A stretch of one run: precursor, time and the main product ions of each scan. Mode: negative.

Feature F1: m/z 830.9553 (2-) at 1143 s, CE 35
507.6102(573)  517.2769(819)  535.3594(2527)  572.0153(3210)  702.6733(1316)  704.3955(1820)  705.0486(1379)  733.2693(10000)  753.3626(676)  758.0900(613)  766.5466(2729)  767.1636(2686)  797.4804(1077)  810.1626(5708)  813.3042(885)  822.5773(920)  1015.5864(1282)  1144.5730(5205)  1145.6727(1936)  1498.8170(568)  1515.7568(1727)  1516.7523(961)

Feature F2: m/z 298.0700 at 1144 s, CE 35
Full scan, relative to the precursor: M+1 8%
96.9686(2539)  185.8745(640)  199.1372(129)  209.0598(10000)  226.1317(192)  230.1090(131)  240.1417(156)  251.0977(178)  254.1580(133)  280.1584(6948)  281.1317(233)

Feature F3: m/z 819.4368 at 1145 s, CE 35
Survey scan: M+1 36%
336.3463(532)  354.3913(2405)  451.3019(1064)  469.3682(1699)  477.4186(437)  482.4832(262)  579.4167(111)  597.3878(234)  643.5809(644)  686.4195(303)  687.3871(857)  704.5314(3364)  705.5789(118)  783.4717(258)  784.5600(552)  801.4278(10000)  802.5056(2456)

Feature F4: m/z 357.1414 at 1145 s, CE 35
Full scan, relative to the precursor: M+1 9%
238.1314(1627)  256.2146(2029)  295.2270(106)  313.1979(10000)

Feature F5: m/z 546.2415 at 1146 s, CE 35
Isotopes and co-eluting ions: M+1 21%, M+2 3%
267.2354(196)  285.1932(174)  311.0881(216)  316.1847(308)  329.1545(575)  337.1872(201)  348.1723(212)  355.1613(216)  373.3098(1631)  414.2801(152)  417.2440(1970)  440.2645(110)  458.2286(1980)  466.4258(119)  484.3466(235)  502.2961(10000)  507.2895(196)  528.2354(778)

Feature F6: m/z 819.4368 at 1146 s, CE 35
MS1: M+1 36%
336.3811(544)  354.2986(2269)  355.3159(541)  451.2952(1068)  452.2311(285)  469.3306(1866)  470.3612(389)  477.2856(392)  597.4999(235)  643.4966(490)  644.5755(226)  686.5649(334)  687.5443(963)  688.4468(296)  704.4764(2617)  705.5345(1350)  783.6013(153)  784.5139(644)  785.5312(296)  801.4984(10000)  802.4666(6753)  803.4501(1068)

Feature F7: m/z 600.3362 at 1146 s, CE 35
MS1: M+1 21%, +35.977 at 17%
197.0952(761)  216.0620(1305)  226.0992(1528)  241.1626(10000)  243.1490(4409)  259.1844(1131)  304.2730(1322)  325.2215(662)  340.1263(4221)  342.8219(1564)  343.4236(814)  358.3959(957)  373.2285(673)  469.2991(1377)  470.3526(4751)  471.2856(1019)  502.3280(9224)  555.5285(698)  565.4731(802)  581.2393(2462)  582.3373(2686)  583.3362(5161)

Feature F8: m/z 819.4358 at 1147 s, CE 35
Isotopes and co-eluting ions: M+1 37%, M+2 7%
336.2722(551)  354.2878(2656)  451.2791(1089)  469.4355(1705)  477.3520(416)  482.5415(287)  579.4948(117)  597.4993(185)  643.4756(533)  686.6347(411)  687.4548(709)  704.5275(3184)  705.5356(110)  775.6353(116)  783.4056(261)  784.5447(766)  801.4651(10000)  802.4423(2627)

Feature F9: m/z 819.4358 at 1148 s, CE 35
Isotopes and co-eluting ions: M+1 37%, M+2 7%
336.3819(460)  354.2979(2751)  355.3326(501)  451.2947(1183)  452.2180(231)  469.3450(1824)  470.3890(381)  477.4150(522)  482.5344(210)  579.4267(161)  643.5008(553)  686.6205(432)  687.4586(1044)  688.5610(255)  704.4793(2712)  705.5515(1192)  783.6004(209)  784.5177(743)  785.5661(236)  801.4704(10000)  802.4563(7129)  803.4528(1047)

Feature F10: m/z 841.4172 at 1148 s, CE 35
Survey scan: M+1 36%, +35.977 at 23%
331.3269(929)  354.2748(363)  358.2696(345)  376.3136(1109)  473.4114(3516)  491.3303(8276)  499.3879(1738)  509.3494(359)  534.3196(398)  535.3448(483)  619.4071(536)  663.4285(255)  664.3707(944)  665.5034(397)  704.4744(1315)  708.4976(6484)  726.4680(10000)  797.6902(266)  798.5085(357)  805.1971(634)  822.9266(4023)  823.5331(8643)

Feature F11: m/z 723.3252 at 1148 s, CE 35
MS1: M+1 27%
203.2127(340)  246.0959(2032)  247.1489(840)  255.1175(558)  264.1355(673)  347.3433(397)  374.1965(1302)  375.2361(562)  392.2888(10000)  414.3641(341)  458.2420(4292)  475.3010(5801)  476.4166(277)  520.3934(2092)  530.3511(321)  574.3611(328)  586.3232(354)  602.4576(294)  612.4738(1669)  679.4666(603)  704.7394(3918)  705.4255(432)

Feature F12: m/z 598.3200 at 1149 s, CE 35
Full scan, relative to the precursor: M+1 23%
224.1764(523)  226.1142(2859)  243.0901(330)  352.9620(108)  354.2424(577)  363.2951(179)  406.3051(237)  451.2719(322)  452.2968(152)  469.3762(10000)  499.5640(880)  500.4376(652)  507.2729(286)  508.2744(266)  518.1818(120)  536.4647(148)  552.1600(134)  554.4422(529)  563.4957(121)  579.4326(173)  580.3441(2637)  581.4628(569)

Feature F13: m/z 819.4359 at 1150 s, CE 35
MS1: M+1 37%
336.2902(508)  354.3718(2151)  451.2505(796)  469.3834(1561)  477.3634(519)  482.4574(396)  579.4933(183)  597.4614(116)  643.5505(463)  686.4875(228)  687.4883(976)  704.4666(2869)  714.5952(107)  783.4951(303)  784.5688(804)  801.4382(10000)  802.4326(2018)

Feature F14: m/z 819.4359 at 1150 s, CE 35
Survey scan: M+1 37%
336.2408(365)  354.3786(2588)  355.3099(508)  451.3011(1194)  452.3220(257)  469.3080(2130)  470.3673(372)  477.3396(533)  482.4583(284)  597.3938(203)  643.4698(426)  644.4313(194)  686.9014(345)  687.5045(936)  688.5471(312)  704.4962(2817)  705.4959(1260)  784.5260(899)  785.4312(194)  801.4755(10000)  802.4717(7114)  803.4634(1262)

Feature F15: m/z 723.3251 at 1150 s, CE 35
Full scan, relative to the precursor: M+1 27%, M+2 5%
203.0201(315)  246.1228(1833)  247.1070(740)  264.1995(699)  347.2358(283)  374.2126(1294)  375.2021(214)  392.2358(10000)  393.3387(260)  457.6570(242)  458.3112(3584)  459.2565(222)  475.3101(4468)  520.4283(1772)  574.1780(258)  586.4429(480)  595.3086(238)  612.4380(1023)  662.4438(248)  679.3618(581)  704.4760(511)  705.2373(1083)

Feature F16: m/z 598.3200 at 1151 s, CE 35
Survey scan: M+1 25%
181.1677(285)  224.2384(713)  226.0884(3020)  242.2016(153)  243.2699(152)  354.4014(652)  371.4127(287)  388.1513(138)  406.2842(251)  451.4591(313)  452.3884(120)  469.3603(10000)  482.3571(185)  499.4268(351)  500.3278(725)  507.3561(159)  508.2789(384)  536.4238(206)  554.4378(601)  562.2020(210)  580.3005(3088)  581.3544(351)

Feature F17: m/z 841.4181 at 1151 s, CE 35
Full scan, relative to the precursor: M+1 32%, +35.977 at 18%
331.2206(793)  336.3370(294)  354.3358(655)  358.2501(221)  376.3687(1124)  473.3013(2905)  491.3649(8652)  499.4001(2440)  535.4058(273)  536.3422(211)  619.4431(450)  664.4374(455)  681.5045(201)  704.5823(852)  708.5305(6694)  726.4670(8652)  742.6592(207)  797.4227(281)  798.6003(251)  803.2431(232)  805.1361(547)  823.4390(10000)

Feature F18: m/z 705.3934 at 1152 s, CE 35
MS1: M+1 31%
212.1684(389)  245.0945(624)  256.1227(7622)  262.3002(840)  263.1524(1190)  313.1804(372)  320.1166(10000)  384.3138(445)  441.4314(297)  448.4131(4202)  459.4094(800)  558.3450(765)  559.3841(1805)  571.8958(498)  572.6838(429)  576.5061(775)  577.5928(293)  589.3405(424)  643.5183(1000)  661.4012(670)  670.4410(873)  687.4734(9004)

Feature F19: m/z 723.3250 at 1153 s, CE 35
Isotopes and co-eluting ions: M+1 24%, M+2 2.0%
203.2001(441)  246.1021(1840)  247.1256(603)  264.1280(767)  347.3165(355)  374.2386(1537)  375.1093(209)  392.2361(10000)  393.4249(220)  457.6936(345)  458.3879(4204)  475.3486(4375)  520.4621(1980)  530.4448(280)  574.3736(291)  586.4801(533)  594.7493(217)  612.4485(1097)  662.2700(248)  679.4678(556)  704.6792(999)  705.4722(509)

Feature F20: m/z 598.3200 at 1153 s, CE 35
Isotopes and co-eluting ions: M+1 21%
181.1320(195)  224.2143(614)  226.1471(2974)  243.1475(112)  353.7147(258)  354.4090(362)  371.3202(195)  406.2708(267)  451.3773(216)  452.3964(157)  466.2770(164)  469.3500(10000)  499.3366(411)  500.3525(328)  507.3980(198)  508.3691(177)  518.4041(112)  551.5117(102)  554.3987(657)  568.3571(176)  580.3411(2585)  581.3956(283)

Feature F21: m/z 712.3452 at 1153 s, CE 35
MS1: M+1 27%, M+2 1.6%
249.1929(146)  298.2783(127)  324.2934(213)  378.3198(173)  404.3724(346)  435.2685(4067)  453.3450(109)  502.5091(106)  513.5367(112)  557.4132(363)  575.5167(268)  650.5099(202)  676.4483(317)  694.4821(10000)  695.4559(109)

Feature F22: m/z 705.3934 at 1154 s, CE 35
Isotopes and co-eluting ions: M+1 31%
212.1153(486)  245.2723(1161)  256.1818(7847)  257.1985(797)  262.1238(809)  263.1793(1003)  313.2535(454)  319.2073(1022)  320.1707(10000)  321.3602(2041)  384.2080(677)  430.2828(291)  448.2898(4353)  449.4042(754)  558.6304(606)  559.3380(2109)  560.3729(492)  643.4996(352)  661.5444(461)  669.5250(264)  687.3936(6504)  688.4249(2861)

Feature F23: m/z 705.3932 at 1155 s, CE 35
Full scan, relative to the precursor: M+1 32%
212.1548(697)  238.1596(196)  245.1786(1115)  256.2167(7422)  263.2069(544)  313.3500(557)  319.1955(1121)  320.2141(10000)  323.4007(213)  384.3377(239)  430.3692(418)  448.3879(4451)  459.3063(402)  552.5071(224)  558.4553(710)  559.3911(1993)  572.0795(267)  576.3481(724)  643.4750(867)  661.4902(611)  670.4277(966)  687.4870(7559)

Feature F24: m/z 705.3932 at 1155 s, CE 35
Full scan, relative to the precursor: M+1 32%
212.1825(557)  238.2480(384)  245.1933(953)  256.1058(9517)  257.2024(966)  262.1989(1063)  263.2203(645)  313.1488(589)  319.2803(1564)  320.2165(10000)  321.3087(1605)  384.3957(798)  430.3770(449)  448.3066(5127)  449.3133(508)  459.5062(431)  558.3688(590)  559.3747(1742)  576.5778(475)  643.4868(730)  687.4434(8086)  688.4362(2700)

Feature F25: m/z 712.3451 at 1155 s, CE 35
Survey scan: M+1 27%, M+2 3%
249.2422(163)  258.2272(133)  324.3232(251)  378.3298(196)  404.3911(327)  435.3619(3853)  453.4313(157)  502.3828(123)  513.4434(221)  557.4633(413)  575.4443(193)  583.4257(131)  650.3465(185)  676.3638(271)  694.4485(10000)

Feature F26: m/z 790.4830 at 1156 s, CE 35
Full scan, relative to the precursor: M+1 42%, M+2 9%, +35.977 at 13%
237.1241(392)  238.2061(428)  256.2519(285)  324.3364(242)  359.2820(615)  367.3829(1252)  368.3079(388)  385.3344(1832)  386.2806(321)  403.2881(10000)  421.2529(289)  498.2487(283)  514.4904(479)  534.3645(287)  537.4562(472)  581.4725(2917)  625.5751(5674)  662.6647(305)  727.5026(385)  728.6597(509)  746.6600(263)  772.4750(5718)

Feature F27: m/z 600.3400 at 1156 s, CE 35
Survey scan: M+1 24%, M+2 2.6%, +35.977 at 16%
197.0736(795)  216.1053(817)  224.1896(564)  226.1555(953)  227.1040(531)  241.2726(10000)  243.1341(3457)  259.1461(700)  304.2452(737)  340.2717(3718)  343.2042(1611)  438.2897(683)  453.3996(581)  469.4022(544)  470.3058(2563)  471.3992(948)  502.2637(7803)  555.2496(549)  569.4595(721)  581.3326(1434)  582.3295(2839)  583.4337(4253)

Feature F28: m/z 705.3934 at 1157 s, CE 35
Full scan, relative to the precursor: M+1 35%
212.1960(728)  238.0734(232)  245.1750(732)  256.2030(9380)  262.2779(768)  263.2015(571)  279.2470(217)  313.2189(703)  319.3947(1700)  320.2700(10000)  323.2657(294)  384.3577(480)  448.3536(4775)  459.4084(338)  558.1074(652)  559.3636(2233)  576.5963(1017)  642.7220(219)  643.5452(892)  661.3856(470)  686.3034(496)  687.4262(8276)

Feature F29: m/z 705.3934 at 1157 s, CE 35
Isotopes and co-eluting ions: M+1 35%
212.1062(800)  245.1659(957)  256.1018(8530)  257.2331(930)  262.2067(990)  263.1440(960)  313.2076(455)  319.2782(779)  320.2830(10000)  321.1976(1348)  384.4275(330)  448.3596(3606)  449.4083(810)  459.4121(349)  558.4962(670)  559.3943(2018)  560.3516(292)  576.4495(416)  577.4424(315)  643.4692(378)  687.4368(6587)  688.4153(1946)

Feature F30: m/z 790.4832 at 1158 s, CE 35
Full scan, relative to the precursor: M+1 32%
237.1571(438)  238.1312(395)  256.2263(565)  292.1467(261)  342.1832(250)  359.2495(811)  367.4544(1310)  385.3813(1659)  403.3784(10000)  498.5024(214)  514.4685(417)  516.3700(218)  537.5630(337)  563.4564(203)  581.5765(2484)  625.4937(5229)  662.5702(258)  727.5900(217)  728.5197(555)  746.6029(236)  771.9333(318)  772.5415(4878)

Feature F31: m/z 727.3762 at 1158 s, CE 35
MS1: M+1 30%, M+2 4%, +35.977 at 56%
255.9848(159)  260.1744(947)  262.2193(170)  278.1836(10000)  296.1488(376)  319.3280(213)  354.2953(133)  412.9153(304)  430.3937(155)  447.4022(173)  470.3068(233)  481.3936(2979)  553.4087(159)  567.4876(279)  598.3525(136)  611.3845(757)  628.8458(184)  682.6534(140)  683.5485(354)  696.5928(330)  697.5435(176)  709.4053(314)

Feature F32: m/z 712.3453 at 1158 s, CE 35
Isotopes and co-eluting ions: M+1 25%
249.3037(163)  298.3719(100)  324.3654(184)  404.3109(536)  435.3373(3923)  449.1736(130)  453.3052(119)  513.3325(379)  557.4114(579)  575.4703(242)  650.5200(209)  668.5923(132)  676.4235(799)  694.4097(10000)  695.3704(182)

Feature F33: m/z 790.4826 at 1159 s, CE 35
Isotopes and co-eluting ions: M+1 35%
237.2392(606)  238.1027(593)  256.2863(470)  292.2782(406)  324.3540(336)  359.3223(771)  367.4257(1260)  368.1462(227)  385.3458(1754)  386.4119(199)  403.2478(10000)  421.2214(293)  514.4966(593)  516.4283(235)  537.4882(635)  581.5642(1929)  625.5943(4368)  662.4109(408)  727.5428(193)  728.6793(623)  746.5518(288)  772.5456(5142)

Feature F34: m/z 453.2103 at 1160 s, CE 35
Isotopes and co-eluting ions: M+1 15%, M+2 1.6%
154.0404(148)  249.2196(131)  395.2791(102)  435.2953(10000)

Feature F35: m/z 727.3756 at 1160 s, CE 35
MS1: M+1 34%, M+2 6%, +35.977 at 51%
256.2542(110)  260.1206(827)  278.2194(10000)  296.2148(400)  413.0983(528)  429.9742(115)  434.1660(154)  437.4053(145)  447.3915(229)  452.3387(143)  460.5457(128)  481.3705(2499)  598.5839(310)  611.3510(385)  629.5185(109)  646.1722(124)  647.3310(157)  665.6241(226)  668.7828(174)  672.5816(140)  691.2496(118)  709.4158(421)

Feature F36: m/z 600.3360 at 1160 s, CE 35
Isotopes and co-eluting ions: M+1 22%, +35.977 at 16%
197.1466(1154)  224.2252(598)  225.0242(560)  241.1584(10000)  243.1639(4458)  244.2498(1235)  259.2242(1045)  304.0608(634)  340.2685(5601)  343.2582(823)  356.2498(539)  358.4058(672)  453.3231(2147)  469.1994(933)  470.3909(873)  502.3835(4319)  556.6142(623)  569.4050(2761)  570.4260(742)  581.4890(1289)  582.3848(5444)  583.4413(6572)

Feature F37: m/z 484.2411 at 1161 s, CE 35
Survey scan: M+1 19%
145.0609(106)  227.1631(540)  238.0928(268)  239.1211(122)  293.3037(434)  294.2536(508)  309.2954(232)  337.2359(1478)  355.2717(10000)  386.2455(804)  440.3243(440)  466.3653(234)  467.2890(224)

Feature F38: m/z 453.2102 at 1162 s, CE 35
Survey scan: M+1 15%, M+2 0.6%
154.0682(186)  249.1647(120)  298.1942(106)  324.2964(105)  435.2914(10000)

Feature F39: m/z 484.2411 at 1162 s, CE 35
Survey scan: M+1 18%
146.0721(159)  227.1819(538)  238.2139(399)  274.1696(149)  293.3094(395)  294.2607(580)  309.3057(516)  337.2526(1378)  355.2711(10000)  386.2969(1704)  440.4684(285)  466.3147(330)  467.2849(116)

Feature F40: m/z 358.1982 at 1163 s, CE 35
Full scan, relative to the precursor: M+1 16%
128.0274(4739)  130.0865(544)  146.0990(607)  165.0410(140)  166.1411(133)  209.1604(3760)  211.1697(152)  229.1576(10000)  255.9597(121)  314.3267(2069)  340.2837(362)

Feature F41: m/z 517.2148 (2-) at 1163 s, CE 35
239.1419(175)  241.0325(246)  257.1405(526)  370.2392(901)  387.6053(162)  388.3712(1188)  427.3202(124)  481.3946(333)  499.3419(10000)

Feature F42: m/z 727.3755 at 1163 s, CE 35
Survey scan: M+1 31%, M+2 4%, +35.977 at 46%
256.0537(281)  278.1906(10000)  296.1785(247)  326.3788(182)  400.4713(237)  413.0416(308)  447.2999(188)  481.2890(2007)  484.0927(159)  553.3034(260)  580.4858(222)  611.3652(691)  622.8755(125)  628.5576(533)  629.3957(702)  677.9290(218)  682.6788(165)  683.6074(322)  687.1661(181)  691.2289(269)  708.5085(133)  709.3902(895)

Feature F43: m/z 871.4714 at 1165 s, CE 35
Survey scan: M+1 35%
515.4186(1152)  555.4388(561)  608.4798(128)  626.3969(10000)  644.2882(328)  646.4971(100)  693.6169(166)  809.5293(303)  834.5303(178)  835.5185(205)  853.4127(3381)

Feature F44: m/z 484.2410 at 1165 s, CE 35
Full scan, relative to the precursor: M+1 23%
146.0766(185)  227.0363(606)  238.1244(470)  256.9982(103)  293.2663(338)  294.2893(518)  309.3680(457)  319.3672(104)  337.3155(1456)  355.3315(10000)  369.2703(106)  386.2484(4026)  440.3593(402)  448.1540(139)  465.7158(255)  466.4538(112)

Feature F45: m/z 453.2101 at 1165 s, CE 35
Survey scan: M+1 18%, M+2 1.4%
154.0299(129)  249.2017(133)  363.2861(165)  435.2827(10000)

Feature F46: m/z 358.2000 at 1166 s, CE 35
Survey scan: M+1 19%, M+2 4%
128.0140(4314)  129.9445(914)  145.9395(560)  166.1030(141)  209.1591(3987)  211.0556(163)  229.1497(10000)  300.1107(159)  313.1386(917)  314.3011(2308)  340.2788(647)  341.4104(140)

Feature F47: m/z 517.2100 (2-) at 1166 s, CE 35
239.0711(186)  241.1960(316)  257.1967(512)  259.1501(125)  370.2654(709)  388.1842(1543)  413.2303(104)  481.2769(408)  499.3480(10000)

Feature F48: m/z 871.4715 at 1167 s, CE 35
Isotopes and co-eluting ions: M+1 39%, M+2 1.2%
401.0532(110)  511.3510(118)  515.3718(1104)  555.4596(475)  608.4865(116)  626.3874(10000)  644.5056(271)  646.3221(176)  743.6046(106)  756.4966(127)  809.5633(235)  834.7153(107)  835.5818(168)  853.4269(3645)

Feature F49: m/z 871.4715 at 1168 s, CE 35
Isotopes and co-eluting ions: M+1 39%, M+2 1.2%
401.2560(135)  444.3216(109)  515.3740(1108)  516.5092(237)  555.3772(565)  556.3745(197)  608.4421(103)  626.4286(10000)  627.3959(2822)  628.4694(143)  644.3675(273)  646.5542(126)  743.4532(150)  756.5780(179)  809.5903(201)  810.5682(142)  835.6887(202)  853.4679(3857)  854.6036(1522)

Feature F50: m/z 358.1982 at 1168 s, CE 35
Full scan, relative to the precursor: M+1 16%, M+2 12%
128.0256(4812)  130.0474(712)  145.9139(414)  166.1504(130)  209.0526(3674)  229.1452(10000)  243.2675(194)  295.7267(107)  300.1561(214)  313.1394(620)  314.3145(2269)  340.1321(284)

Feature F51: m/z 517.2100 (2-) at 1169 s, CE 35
239.2016(111)  241.1716(319)  257.0398(543)  259.2944(136)  370.2795(978)  388.3017(1497)  413.2823(189)  427.2266(113)  481.2680(412)  499.2722(10000)

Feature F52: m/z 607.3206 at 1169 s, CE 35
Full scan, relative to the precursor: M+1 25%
232.1557(116)  457.3874(410)  474.3203(773)  492.3538(1111)  517.3682(132)  572.3350(4819)  589.3801(10000)  590.3415(341)

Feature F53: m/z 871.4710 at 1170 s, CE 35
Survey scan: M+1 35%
401.1654(132)  511.4790(113)  515.3866(1215)  555.4100(429)  626.4022(10000)  644.3995(302)  646.5652(162)  693.4680(120)  724.3718(110)  809.6848(252)  835.5925(173)  853.5427(3921)

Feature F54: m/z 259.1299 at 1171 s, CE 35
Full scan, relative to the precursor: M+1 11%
127.9354(1665)  130.1026(1503)  197.1519(238)  215.1339(1306)  241.1619(10000)

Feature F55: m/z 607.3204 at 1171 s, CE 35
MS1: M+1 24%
232.0490(168)  249.1546(110)  457.2396(588)  474.2878(716)  491.7740(129)  492.4366(1200)  571.3401(193)  572.3346(7305)  589.3591(10000)  590.4459(329)

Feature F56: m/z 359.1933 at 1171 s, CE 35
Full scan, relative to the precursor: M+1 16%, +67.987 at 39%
128.0280(1508)  130.0088(261)  146.1105(173)  186.0088(188)  209.1014(1306)  210.1545(173)  229.1624(2881)  230.1881(470)  258.1436(1311)  315.1955(10000)  341.1609(197)

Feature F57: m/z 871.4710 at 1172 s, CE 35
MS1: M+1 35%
401.2938(142)  511.4833(183)  515.3163(1511)  516.4536(317)  555.4211(598)  556.3738(137)  626.4062(10000)  627.4325(3711)  628.3405(207)  643.8412(163)  644.5264(220)  645.4135(104)  646.5065(254)  671.4747(107)  693.4487(235)  743.5594(168)  809.6544(292)  810.7032(124)  835.5875(261)  853.4882(3596)  854.4753(2085)

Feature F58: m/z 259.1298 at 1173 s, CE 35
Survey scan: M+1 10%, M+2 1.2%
127.9603(1840)  130.0955(1543)  197.2127(212)  215.1922(1124)  241.1095(10000)

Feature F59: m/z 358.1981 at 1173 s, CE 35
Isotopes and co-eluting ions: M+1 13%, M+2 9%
127.9509(2347)  129.0024(155)  130.0446(407)  146.0110(306)  186.2270(126)  209.0996(1913)  210.1958(212)  229.1649(4866)  230.1953(632)  243.2079(252)  258.1572(1499)  297.0450(102)  315.2397(10000)  340.2776(221)  341.3030(184)

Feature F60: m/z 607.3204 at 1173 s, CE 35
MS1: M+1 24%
232.0520(111)  249.2298(106)  457.1896(459)  474.3533(675)  475.1598(172)  492.3911(1400)  509.4387(141)  516.2936(105)  571.2116(134)  572.3903(6367)  589.4213(10000)  590.3662(307)

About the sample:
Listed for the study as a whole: food metagenome, blank sample
MS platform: LTQ-FT (Thermo Fisher Scientific)
This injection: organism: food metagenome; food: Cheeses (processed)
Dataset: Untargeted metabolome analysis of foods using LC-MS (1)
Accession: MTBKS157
